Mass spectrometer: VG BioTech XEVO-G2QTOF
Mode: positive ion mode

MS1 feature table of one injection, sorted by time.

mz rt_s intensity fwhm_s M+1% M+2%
107.952 17 1.2e2 3 - -
118.939 17 2.0e2 4 - -
156.962 17 1.2e2 2 - -
140.995 18 1.7e2 4 - -
143.961 18 3.5e2 5 - -
183.988 18 1.2e2 4 - -
145.925 19 1.3e2 4 - -
153.126 19 1.1e2 4 - -
117.932 19 1.6e2 9 - -
156.968 21 2.0e2 4 - -
149.929 21 1.5e2 5 - -
107.949 21 1.5e2 8 - -
142.956 21 1.6e2 3 - -
96.960 21 1.6e2 6 - -
176.970 21 1.1e2 3 - -
117.937 22 2.0e2 7 - -
114.968 22 1.2e2 4 - -
154.966 23 1.4e2 3 - -
186.984 24 1.1e2 3 - -
153.129 24 1.1e2 4 - -
163.939 24 2.6e2 2 - -
187.958 24 1.1e2 3 - -
147.932 24 1.2e2 6 - -
187.962 25 1.2e2 5 - -
142.959 26 2.0e2 4 - -
161.970 26 1.6e2 2 - -
143.959 26 2.9e2 4 - -
145.953 26 1.4e2 3 - -
163.942 27 3.0e2 4 - -
89.940 27 1.2e2 2 - -
139.963 27 3.4e2 2 - -
149.928 28 1.3e2 2 - -
145.930 28 1.6e2 5 - -
140.993 28 1.4e2 5 - -
186.980 30 2.2e2 3 - -
96.963 30 1.2e2 4 - -
111.018 30 1.1e2 3 - -
118.943 30 3.2e2 8 - -
140.997 30 1.4e2 9 - -
142.961 30 2.2e2 4 - -
139.966 31 1.9e2 3 - -
199.990 31 1.2e2 2 - -
97.968 31 1.7e2 10 - -
187.964 31 1.2e2 1 - -
145.953 31 1.1e2 6 - -
258.886 32 1.7e2 2 - -
107.950 33 1.9e2 6 - -
184.985 33 3.2e2 11 - -
169.977 33 1.6e2 3 - -
184.963 33 1.2e2 2 - -
182.962 35 1.7e2 5 - -
154.963 35 1.5e2 3 - -
199.987 35 1.2e2 3 - -
142.965 35 2.1e2 2 - -
96.960 35 1.5e2 3 - -
143.960 36 3.6e2 6 - -
145.929 36 1.5e2 11 - -
184.983 36 2.5e2 2 - -
107.953 36 1.2e2 2 - -
159.965 36 3.4e2 2 - -
139.967 36 1.4e2 2 - -
142.958 37 1.9e2 7 - -
117.936 37 1.5e2 6 - -
154.969 37 1.4e2 4 - -
163.937 38 2.9e2 10 - -
149.930 38 1.2e2 6 - -
156.969 39 2.2e2 4 - -
142.961 40 1.9e2 5 - -
136.952 40 1.8e2 3 - -
118.940 40 2.1e2 5 - -
117.933 40 1.9e2 5 - -
107.951 40 1.7e2 2 - -
184.988 40 2.3e2 5 - -
171.997 40 1.3e2 4 - -
159.967 41 3.5e2 6 - -
156.966 41 2.2e2 2 - -
159.974 41 1.1e2 2 - -
96.962 41 1.3e2 1 - -
187.961 41 1.2e2 1 - -
126.954 41 1.1e2 1 - -
244.948 43 2.8e2 6 - -
94.545 43 1.9e2 6 - -
140.963 45 1.6e2 6 - -
161.096 52 2.6e2 5 - -
228.048 56 1.3e2 6 - -
147.065 56 3.9e2 6 - -
158.115 56 3.8e2 9 - -
109.029 56 3.6e2 7 - -
95.048 56 2.9e2 4 - -
133.050 56 2.2e2 3 - -
226.198 56 1.9e2 5 - -
99.043 56 1.9e2 8 - -
476.174 56 1.6e2 5 - -
351.074 56 1.5e2 4 - -
279.044 57 3.8e2 10 - -
251.137 57 3.8e2 7 - -
113.101 57 3.7e2 5 - -
134.047 57 3.7e2 5 - -
175.107 57 2.9e2 4 - -
229.156 57 2.8e2 6 - -
